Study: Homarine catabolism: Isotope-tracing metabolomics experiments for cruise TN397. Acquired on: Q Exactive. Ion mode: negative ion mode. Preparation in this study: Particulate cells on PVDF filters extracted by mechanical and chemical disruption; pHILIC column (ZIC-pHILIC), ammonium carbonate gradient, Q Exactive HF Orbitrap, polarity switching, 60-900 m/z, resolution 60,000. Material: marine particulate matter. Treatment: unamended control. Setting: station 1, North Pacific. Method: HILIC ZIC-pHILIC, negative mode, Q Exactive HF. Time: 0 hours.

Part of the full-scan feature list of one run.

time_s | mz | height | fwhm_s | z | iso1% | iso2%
798 | 176.0459 | 4.8e4 | 15 | - | - | -
799 | 123.0302 | 6.2e4 | 10 | - | - | -
799 | 76.9902 | 1.8e5 | 36 | - | - | -
800 | 134.8937 | 5.4e4 | 18 | - | - | -
802 | 181.0136 | 7.0e4 | 10 | - | - | -
803 | 175.0241 | 4.7e5 | 8 | - | - | -
804 | 114.0186 | 1.5e5 | 23 | - | - | -
804 | 171.1383 | 5.0e4 | 28 | - | - | -
804 | 102.0185 | 4.8e4 | 18 | - | - | -
805 | 213.0891 | 1.1e5 | 19 | - | - | -
805 | 61.0269 | 9.0e4 | 18 | - | - | -
805 | 218.1046 | 7.7e4 | 15 | - | - | -
805 | 182.0465 | 5.0e4 | 6 | - | - | -
805 | 190.0618 | 4.8e4 | 10 | - | - | -
805 | 226.0733 | 4.6e4 | 6 | - | - | -
806 | 121.0285 | 3.4e5 | 17 | - | - | -
807 | 110.0430 | 1.8e5 | 24 | - | - | -
807 | 85.0396 | 7.5e4 | 19 | - | - | -
807 | 119.0478 | 7.2e4 | 18 | - | - | -
807 | 135.0384 | 6.7e4 | 16 | - | - | -
807 | 167.0567 | 6.5e4 | 18 | - | - | -
807 | 109.0032 | 5.7e4 | 23 | - | - | -
807 | 158.0545 | 5.3e4 | 19 | - | - | -
807 | 215.0936 | 5.3e4 | 11 | - | - | -
807 | 160.0701 | 5.3e4 | 19 | - | - | -
807 | 220.0836 | 5.2e4 | 13 | - | - | -
807 | 201.0890 | 4.3e4 | 21 | - | - | -
808 | 115.0026 | 1.0e5 | 18 | - | - | -
808 | 229.0843 | 4.2e4 | 6 | - | - | -
809 | 66.0166 | 5.5e4 | 12 | - | - | -
809 | 151.0391 | 4.3e4 | 7 | - | - | -
810 | 96.0317 | 5.4e4 | 33 | - | - | -
811 | 61.0175 | 3.2e5 | 5 | - | - | -
811 | 61.0044 | 9.7e4 | 41 | - | - | -
811 | 61.0362 | 7.9e4 | 17 | - | - | -
811 | 137.0710 | 5.8e4 | 15 | - | - | -
811 | 141.0660 | 4.7e4 | 14 | - | - | -
812 | 103.0025 | 4.7e5 | 7 | - | - | -
812 | 61.1154 | 2.0e5 | 16 | - | - | -
813 | 124.0506 | 5.1e5 | 40 | - | - | -
813 | 94.0287 | 1.7e5 | 23 | - | - | -
813 | 82.9598 | 6.7e4 | 96 | - | - | -
813 | 178.0728 | 4.6e4 | 7 | - | - | -
814 | 84.0079 | 2.1e5 | 91 | - | - | -
814 | 117.0197 | 1.6e5 | 13 | - | - | -
814 | 147.0556 | 6.2e4 | 6 | - | - | -
814 | 158.0545 | 4.5e4 | 8 | - | - | -
815 | 131.0434 | 6.8e4 | 22 | - | - | -
815 | 205.1594 | 6.6e4 | 34 | - | - | -
815 | 170.0466 | 5.9e4 | 15 | - | - | -
815 | 124.0142 | 5.5e4 | 7 | - | - | -
815 | 187.0981 | 5.0e4 | 5 | - | - | -
815 | 182.0464 | 4.7e4 | 8 | - | - | -
815 | 149.0824 | 4.2e4 | 9 | - | - | -
816 | 213.0737 | 1.0e5 | 21 | - | - | -
816 | 61.0271 | 9.9e4 | 6 | - | - | -
816 | 61.0368 | 8.6e4 | 8 | - | - | -
816 | 100.9981 | 6.3e4 | 16 | - | - | -
816 | 96.9837 | 5.2e4 | 5 | - | - | -
817 | 97.9720 | 5.0e4 | 10 | - | - | -
818 | 141.0296 | 7.3e4 | 41 | - | - | -
818 | 255.1000 | 6.1e4 | 15 | - | - | -
818 | 119.0434 | 5.7e4 | 13 | - | - | -
819 | 168.0407 | 5.1e4 | 22 | - | - | -
821 | 103.0290 | 8.4e4 | 42 | - | - | -
821 | 241.0845 | 7.3e4 | 26 | - | - | -
822 | 214.9335 | 6.3e4 | 7 | - | - | -
823 | 167.0567 | 5.4e4 | 6 | - | - | -
823 | 131.0604 | 4.4e4 | 7 | - | - | -
825 | 232.0840 | 7.5e4 | 17 | - | - | -
825 | 108.0322 | 6.5e4 | 30 | - | - | -
825 | 80.0106 | 5.4e4 | 37 | - | - | -
825 | 210.0592 | 3.9e5 | 24 | - | - | -
825 | 189.0777 | 3.8e5 | 52 | - | - | -
825 | 89.0133 | 3.5e5 | 41 | - | - | -
825 | 112.9982 | 2.6e5 | 20 | - | - | -
825 | 173.0462 | 2.3e5 | 41 | - | - | -
825 | 120.0193 | 2.1e5 | 41 | - | - | -
825 | 137.0347 | 2.1e5 | 32 | - | - | -
825 | 92.0494 | 2.0e5 | 30 | - | - | -
825 | 164.0822 | 1.7e5 | 15 | - | - | -
825 | 112.0141 | 1.4e5 | 4 | - | - | -
825 | 200.0938 | 1.3e5 | 54 | - | - | -
825 | 214.0802 | 1.3e5 | 60 | - | - | -
825 | 176.0572 | 1.1e5 | 16 | - | - | -
825 | 154.0613 | 9.7e4 | 26 | - | - | -
825 | 149.0541 | 9.1e4 | 22 | - | - | -
825 | 188.0936 | 9.0e4 | 69 | - | - | -
825 | 146.0461 | 8.9e4 | 7 | - | - | -
825 | 211.9127 | 8.9e4 | 5 | - | - | -
825 | 243.0999 | 8.8e4 | 52 | - | - | -
825 | 255.0999 | 8.7e4 | 19 | - | - | -
825 | 185.0462 | 8.2e4 | 8 | - | - | -
825 | 239.1054 | 7.5e4 | 18 | - | - | -
825 | 178.0728 | 5.9e4 | 5 | - | - | -
825 | 283.6371 | 4.2e4 | 9 | - | - | -
826 | 144.0558 | 3.5e5 | 41 | - | - | -
826 | 108.0556 | 2.9e5 | 74 | - | - | -
826 | 161.0461 | 2.7e5 | 62 | - | - | -
826 | 161.0825 | 2.1e5 | 41 | - | - | -
826 | 117.0197 | 1.9e5 | 12 | - | - | -
826 | 216.0888 | 1.8e5 | 40 | - | - | -
826 | 142.0401 | 1.7e5 | 8 | - | - | -
826 | 127.0502 | 1.7e5 | 52 | - | - | -
826 | 210.0782 | 1.6e5 | 29 | - | - | -
826 | 93.0195 | 1.4e5 | 19 | - | - | -
826 | 156.0559 | 1.4e5 | 6 | - | - | -
826 | 185.0827 | 1.3e5 | 42 | - | - | -
826 | 68.0242 | 1.3e5 | 15 | - | - | -
826 | 151.0505 | 1.2e5 | 62 | - | - | -
826 | 169.0513 | 1.2e5 | 49 | - | - | -
826 | 82.9598 | 1.0e5 | 6 | - | - | -
826 | 137.0711 | 7.8e4 | 33 | - | - | -
826 | 147.0555 | 7.4e4 | 17 | - | - | -
826 | 153.0661 | 7.1e4 | 6 | - | - | -
826 | 168.0771 | 4.7e4 | 5 | - | - | -
828 | 140.9646 | 1.4e5 | 123 | - | - | -
828 | 100.9982 | 6.4e4 | 19 | - | - | -
829 | 180.9575 | 7.7e4 | 69 | - | - | -
829 | 136.0143 | 6.8e4 | 16 | - | - | -
829 | 121.0033 | 5.6e4 | 10 | - | - | -
830 | 61.0019 | 2.0e5 | 11 | - | - | -
830 | 215.0739 | 1.5e5 | 33 | - | - | -
830 | 117.0193 | 1.1e5 | 6 | - | - | -
830 | 211.0735 | 7.8e4 | 30 | - | - | -
831 | 188.0573 | 1.5e5 | 15 | - | - | -
831 | 87.0188 | 1.1e5 | 68 | - | - | -
831 | 139.0616 | 7.8e4 | 22 | - | - | -
831 | 157.0114 | 7.0e4 | 34 | - | - | -
831 | 207.0883 | 6.9e4 | 15 | - | - | -
831 | 218.1044 | 6.6e4 | 6 | - | - | -
831 | 182.0466 | 6.6e4 | 20 | - | - | -
831 | 242.1047 | 6.2e4 | 18 | - | - | -
831 | 123.0666 | 6.0e4 | 17 | - | - | -
832 | 131.0434 | 7.5e4 | 33 | - | - | -
832 | 110.0368 | 5.1e4 | 23 | - | - | -
833 | 149.0460 | 4.9e5 | 59 | - | - | -
833 | 96.0556 | 3.8e5 | 56 | - | - | -
833 | 119.0240 | 2.9e5 | 41 | - | - | -
833 | 134.0714 | 2.8e5 | 55 | - | - | -
833 | 202.0730 | 2.7e5 | 53 | - | - | -
833 | 113.0345 | 2.4e5 | 71 | - | - | -
833 | 138.0300 | 2.0e5 | 33 | - | - | -
833 | 150.0300 | 1.9e5 | 42 | - | - | -
833 | 165.0774 | 1.8e5 | 42 | - | - | -
833 | 94.0400 | 1.5e5 | 7 | - | - | -
833 | 191.0933 | 1.4e5 | 16 | - | - | -
833 | 196.0624 | 1.4e5 | 27 | - | - | -
833 | 191.0570 | 1.4e5 | 47 | - | - | -
833 | 203.0934 | 1.3e5 | 13 | - | - | -
833 | 119.0353 | 1.3e5 | 19 | - | - | -
833 | 159.0304 | 1.2e5 | 16 | - | - | -
833 | 135.0190 | 1.1e5 | 13 | - | - | -
833 | 126.0299 | 1.0e5 | 38 | - | - | -
833 | 228.0696 | 9.9e4 | 34 | - | - | -
833 | 199.0734 | 9.7e4 | 20 | - | - | -
833 | 84.0443 | 9.5e4 | 20 | - | - | -
833 | 220.0837 | 9.3e4 | 9 | - | - | -
833 | 97.0032 | 9.1e4 | 29 | - | - | -
833 | 170.0464 | 9.1e4 | 11 | - | - | -
833 | 112.0505 | 8.7e4 | 27 | - | - | -
833 | 85.0031 | 7.8e4 | 18 | - | - | -
833 | 121.0590 | 7.7e4 | 49 | - | - | -
833 | 153.0297 | 7.2e4 | 31 | - | - | -
833 | 172.0703 | 7.0e4 | 13 | - | - | -
833 | 119.0479 | 6.8e4 | 18 | - | - | -
833 | 215.0095 | 6.7e4 | 43 | - | - | -
833 | 127.0139 | 6.6e4 | 7 | - | - | -
833 | 99.0553 | 5.5e4 | 18 | - | - | -
833 | 112.0029 | 5.4e4 | 6 | - | - | -
833 | 139.0140 | 4.6e4 | 18 | - | - | -
834 | 160.0508 | 2.9e5 | 56 | - | - | -
834 | 135.0302 | 1.8e5 | 53 | - | - | -
834 | 176.0823 | 9.4e4 | 41 | - | - | -
834 | 289.0334 | 9.0e4 | 19 | - | - | -
834 | 115.0502 | 8.5e4 | 30 | - | - | -
834 | 125.0710 | 7.7e4 | 67 | - | - | -
834 | 162.0301 | 7.5e4 | 22 | - | - | -
834 | 182.0564 | 5.2e4 | 9 | - | - | -
835 | 100.9845 | 1.5e5 | 112 | - | - | -
835 | 61.9981 | 1.4e5 | 112 | - | - | -
835 | 226.9148 | 5.9e4 | 19 | - | - | -
836 | 82.0480 | 5.8e4 | 13 | - | - | -
837 | 122.0713 | 9.2e4 | 33 | - | - | -
838 | 131.0605 | 6.6e4 | 8 | - | - | -
838 | 158.0545 | 5.6e4 | 21 | - | - | -
838 | 80.0106 | 5.4e4 | 7 | - | - | -
838 | 135.9700 | 5.2e4 | 7 | - | - | -
838 | 212.0180 | 4.2e4 | 8 | - | - | -
838 | 134.9809 | 1.1e5 | 75 | - | - | -
838 | 211.9119 | 6.2e4 | 14 | - | - | -
839 | 171.1384 | 4.9e4 | 7 | - | - | -
840 | 94.0287 | 2.5e5 | 50 | - | - | -
840 | 214.0812 | 1.3e5 | 23 | - | - | -
840 | 100.0029 | 9.6e4 | 45 | - | - | -
840 | 128.0343 | 8.9e4 | 60 | - | - | -
840 | 118.0036 | 8.6e4 | 28 | - | - | -
840 | 96.0444 | 7.4e4 | 15 | - | - | -
840 | 92.0130 | 7.4e4 | 17 | - | - | -
840 | 125.0540 | 4.9e4 | 13 | - | - | -
840 | 106.0166 | 4.4e4 | 6 | - | - | -
841 | 61.0050 | 6.2e4 | 7 | - | - | -
842 | 61.0011 | 4.9e5 | 7 | - | - | -
842 | 156.9423 | 1.2e5 | 70 | - | - | -
842 | 91.0389 | 6.7e4 | 11 | - | - | -
843 | 172.0703 | 6.7e4 | 23 | - | - | -
845 | 160.0701 | 7.0e4 | 39 | - | - | -
845 | 203.0569 | 6.5e4 | 39 | - | - | -
845 | 126.0186 | 5.0e4 | 14 | - | - | -
846 | 213.0891 | 8.0e4 | 5 | - | - | -
846 | 232.0839 | 8.0e4 | 20 | - | - | -
846 | 237.0891 | 6.6e4 | 9 | - | - | -
846 | 141.0660 | 6.4e4 | 40 | - | - | -
847 | 190.0729 | 2.1e5 | 41 | - | - | -
847 | 225.0891 | 1.4e5 | 45 | - | - | -
847 | 199.0621 | 8.5e4 | 21 | - | - | -
847 | 123.0666 | 7.5e4 | 20 | - | - | -
847 | 190.0617 | 7.1e4 | 5 | - | - | -
847 | 107.0604 | 5.5e4 | 19 | - | - | -
847 | 121.0033 | 5.2e4 | 11 | - | - | -
847 | 136.0143 | 4.9e4 | 7 | - | - | -
847 | 112.0029 | 4.6e4 | 10 | - | - | -
848 | 187.0620 | 2.8e5 | 42 | - | - | -
848 | 172.0509 | 1.0e5 | 9 | - | - | -
848 | 147.0555 | 9.9e4 | 20 | - | - | -
848 | 257.1156 | 5.3e4 | 8 | - | - | -
848 | 110.0368 | 5.1e4 | 13 | - | - | -
850 | 82.9598 | 8.1e4 | 26 | - | - | -
850 | 123.0302 | 7.5e4 | 65 | - | - | -
850 | 127.0139 | 6.9e4 | 9 | - | - | -
850 | 168.0771 | 5.1e4 | 18 | - | - | -
851 | 133.0397 | 2.3e5 | 42 | - | - | -
851 | 122.0543 | 7.4e4 | 17 | - | - | -
851 | 135.0383 | 6.7e4 | 25 | - | - | -
851 | 223.0735 | 6.0e4 | 19 | - | - | -
851 | 134.0544 | 5.7e4 | 15 | - | - | -
851 | 145.0397 | 5.4e4 | 9 | - | - | -
851 | 192.0886 | 4.0e4 | 9 | - | - | -
852 | 61.0015 | 3.9e5 | 7 | - | - | -
852 | 164.0458 | 2.0e5 | 47 | - | - | -
852 | 149.0347 | 7.3e4 | 53 | - | - | -
852 | 139.0616 | 7.1e4 | 15 | - | - | -
852 | 119.0478 | 6.5e4 | 14 | - | - | -
852 | 61.0054 | 6.4e4 | 8 | - | - | -
852 | 155.0453 | 5.4e4 | 12 | - | - | -
852 | 126.0186 | 5.4e4 | 6 | - | - | -
852 | 154.9465 | 5.0e4 | 6 | - | - | -
852 | 131.0606 | 4.5e4 | 7 | - | - | -
853 | 75.9934 | 1.7e5 | 115 | - | - | -
853 | 103.9979 | 4.9e4 | 12 | - | - | -
854 | 241.0843 | 1.0e5 | 27 | - | - | -
854 | 164.0570 | 7.7e4 | 13 | - | - | -
854 | 109.0509 | 5.8e4 | 24 | - | - | -
854 | 227.1047 | 5.4e4 | 17 | - | - | -
855 | 73.0157 | 4.2e5 | 44 | - | - | -
855 | 104.0243 | 2.6e5 | 11 | - | - | -
855 | 119.0240 | 2.6e5 | 18 | - | - | -
855 | 135.0554 | 2.4e5 | 53 | - | - | -
855 | 117.0197 | 2.2e5 | 25 | - | - | -
855 | 100.0393 | 1.9e5 | 67 | - | - | -
855 | 158.0464 | 1.8e5 | 25 | - | - | -
855 | 137.0459 | 1.6e5 | 22 | - | - | -
855 | 201.0778 | 1.5e5 | 26 | - | - | -
855 | 174.0778 | 1.4e5 | 34 | - | - | -
855 | 148.0620 | 1.3e5 | 8 | - | - | -
855 | 132.0193 | 1.2e5 | 45 | - | - | -
855 | 146.0544 | 1.2e5 | 60 | - | - | -
855 | 205.0727 | 1.2e5 | 10 | - | - | -
855 | 176.0459 | 1.1e5 | 49 | - | - | -
855 | 168.0408 | 9.5e4 | 32 | - | - | -
855 | 185.0462 | 8.9e4 | 31 | - | - | -
855 | 180.0772 | 8.3e4 | 63 | - | - | -
855 | 165.0410 | 7.5e4 | 35 | - | - | -
855 | 119.0434 | 6.8e4 | 9 | - | - | -
855 | 153.0297 | 6.5e4 | 22 | - | - | -
855 | 219.0883 | 5.8e4 | 17 | - | - | -
855 | 150.9586 | 5.5e4 | 6 | - | - | -
855 | 83.9930 | 5.0e4 | 15 | - | - | -
855 | 182.0468 | 4.9e4 | 13 | - | - | -
855 | 149.0712 | 4.7e4 | 8 | - | - | -
856 | 206.9520 | 9.7e4 | 51 | - | - | -
856 | 93.0196 | 5.7e4 | 22 | - | - | -
856 | 122.0238 | 5.2e4 | 6 | - | - | -
856 | 171.1384 | 4.7e4 | 10 | - | - | -
856 | 178.0728 | 4.2e4 | 19 | - | - | -
858 | 200.9859 | 1.0e5 | 9 | - | - | -
859 | 158.0544 | 6.2e4 | 6 | - | - | -
859 | 157.0114 | 5.8e4 | 16 | - | - | -
859 | 214.9335 | 5.5e4 | 9 | - | - | -
859 | 190.0617 | 4.4e4 | 5 | - | - | -
860 | 174.0666 | 1.7e5 | 10 | - | - | -
860 | 119.0604 | 1.7e5 | 52 | - | - | -
860 | 117.0197 | 1.6e5 | 8 | - | - | -
860 | 63.9994 | 1.1e5 | 119 | - | - | -
860 | 100.9981 | 8.9e4 | 26 | - | - | -
860 | 92.0130 | 8.1e4 | 17 | - | - | -
860 | 218.0680 | 7.6e4 | 7 | - | - | -
860 | 144.0194 | 7.1e4 | 30 | - | - | -
860 | 151.0698 | 6.4e4 | 7 | - | - | -
860 | 226.0733 | 6.1e4 | 37 | - | - | -
861 | 115.0058 | 8.3e4 | 46 | - | - | -
861 | 149.0824 | 6.0e4 | 20 | - | - | -
861 | 114.0550 | 5.0e4 | 6 | - | - | -
862 | 139.0504 | 2.2e5 | 26 | - | - | -
862 | 93.0276 | 8.8e4 | 28 | - | - | -
862 | 177.0411 | 8.2e4 | 37 | - | - | -
862 | 61.0054 | 6.6e4 | 10 | - | - | -
862 | 82.0480 | 6.2e4 | 18 | - | - | -
862 | 127.0139 | 5.3e4 | 15 | - | - | -
862 | 99.0077 | 5.3e4 | 12 | - | - | -
863 | 132.9833 | 3.6e5 | 96 | - | - | -
863 | 204.0886 | 1.2e5 | 52 | - | - | -
863 | 133.9842 | 1.0e5 | 40 | - | - | -
863 | 222.9295 | 4.4e4 | 5 | - | - | -
864 | 172.9762 | 9.1e4 | 42 | - | - | -
864 | 188.9538 | 5.3e4 | 14 | - | - | -
864 | 61.0011 | 4.1e5 | 6 | - | - | -
864 | 96.9589 | 1.5e5 | 19 | - | - | -
865 | 190.9744 | 1.0e5 | 15 | - | - | -
865 | 180.9576 | 7.0e4 | 5 | - | - | -
866 | 148.9610 | 2.6e5 | 99 | - | - | -
866 | 154.9466 | 5.4e4 | 7 | - | - | -
867 | 76.9902 | 2.1e5 | 50 | - | - | -
867 | 164.0571 | 6.4e4 | 5 | - | - | -
867 | 237.0892 | 6.0e4 | 5 | - | - | -
868 | 101.0345 | 9.7e4 | 66 | - | - | -
868 | 153.0297 | 6.2e4 | 5 | - | - | -
868 | 132.0386 | 5.9e4 | 6 | - | - | -
868 | 119.0433 | 5.1e4 | 5 | - | - | -
868 | 187.0731 | 5.0e4 | 6 | - | - | -
868 | 107.0604 | 5.0e4 | 8 | - | - | -
868 | 241.0845 | 4.7e4 | 6 | - | - | -
869 | 162.0777 | 1.2e5 | 9 | - | - | -
869 | 102.0185 | 5.4e4 | 7 | - | - | -
869 | 215.0684 | 4.9e4 | 6 | - | - | -
870 | 237.1242 | 4.7e4 | 7 | - | - | -
872 | 133.0397 | 3.0e5 | 8 | - | - | -
872 | 119.0240 | 2.7e5 | 8 | - | - | -
872 | 147.0302 | 1.6e5 | 6 | - | - | -
872 | 158.0715 | 1.3e5 | 8 | - | - | -
872 | 117.0447 | 1.2e5 | 8 | - | - | -
872 | 230.1046 | 9.6e4 | 43 | - | - | -
874 | 118.9409 | 4.5e5 | 4 | - | - | -
875 | 87.0440 | 4.2e5 | 213 | - | - | -
875 | 232.8744 | 3.1e5 | 3 | - | - | -
876 | 93.0334 | 4.6e5 | 47 | - | - | -
877 | 67.0289 | 4.9e5 | 13 | - | - | -
878 | 294.8907 | 4.8e5 | 12 | - | - | -
878 | 121.0396 | 4.2e5 | 16 | - | - | -
879 | 407.8891 | 4.4e5 | 13 | - | - | -
879 | 84.0080 | 4.3e5 | 13 | - | - | -
879 | 115.0754 | 3.2e5 | 200 | - | - | -
879 | 620.8501 | 5.1e5 | 12 | - | - | -
881 | 390.8626 | 4.7e5 | 15 | - | - | -
884 | 87.0440 | 3.7e5 | 23 | - | - | -
885 | 76.0028 | 4.6e5 | 16 | - | - | -
886 | 117.0184 | 3.2e5 | 6 | - | - | -
887 | 125.0346 | 3.7e5 | 14 | - | - | -
888 | 314.8759 | 3.3e5 | 8 | - | - | -
890 | 61.1154 | 4.2e5 | 14 | - | - | -
891 | 91.0209 | 2.7e5 | 278 | - | - | -
892 | 121.0285 | 2.5e5 | 18 | - | - | -
893 | 149.0460 | 5.0e5 | 8 | - | - | -
893 | 173.0825 | 4.5e5 | 10 | - | - | -
893 | 73.0157 | 4.5e5 | 13 | - | - | -
893 | 116.0244 | 3.8e5 | 23 | - | - | -
893 | 173.0462 | 3.4e5 | 7 | - | - | -
893 | 107.0372 | 3.2e5 | 8 | - | - | -
893 | 249.9767 | 2.7e5 | 34 | - | - | -
893 | 161.0461 | 2.7e5 | 19 | - | - | -
893 | 110.0430 | 2.5e5 | 19 | - | - | -
893 | 146.0351 | 2.4e5 | 20 | - | - | -
894 | 61.0271 | 2.0e5 | 16 | - | - | -
895 | 89.0134 | 4.8e5 | 9 | - | - | -
895 | 146.0715 | 4.0e5 | 8 | - | - | -
895 | 96.0556 | 3.2e5 | 19 | - | - | -
895 | 189.0777 | 3.1e5 | 19 | - | - | -
895 | 232.8741 | 3.0e5 | 15 | - | - | -
895 | 94.0287 | 3.0e5 | 17 | - | - | -
895 | 174.0666 | 2.1e5 | 15 | - | - | -
896 | 134.0714 | 3.6e5 | 19 | - | - | -
896 | 114.0185 | 3.2e5 | 18 | - | - | -
896 | 79.0290 | 2.3e5 | 10 | - | - | -
896 | 100.0392 | 2.2e5 | 17 | - | - | -
897 | 200.0937 | 1.2e5 | 15 | - | - | -
898 | 135.0553 | 2.5e5 | 7 | - | - | -
898 | 117.0186 | 1.8e5 | 11 | - | - | -
900 | 118.9410 | 4.4e5 | 21 | - | - | -
900 | 143.1068 | 2.2e5 | 12 | - | - | -
900 | 115.0390 | 1.8e5 | 51 | - | - | -
900 | 255.2331 | 1.7e5 | 13 | - | - | -
901 | 128.0343 | 1.1e5 | 13 | - | - | -
902 | 112.9982 | 1.9e5 | 17 | - | - | -
904 | 162.0665 | 3.8e5 | 22 | - | - | -
904 | 120.0192 | 2.1e5 | 18 | - | - | -
904 | 72.0079 | 1.9e5 | 13 | - | - | -
904 | 184.0623 | 1.7e5 | 22 | - | - | -
904 | 135.0302 | 1.5e5 | 11 | - | - | -
904 | 135.0667 | 1.4e5 | 9 | - | - | -
904 | 203.0933 | 1.4e5 | 11 | - | - | -
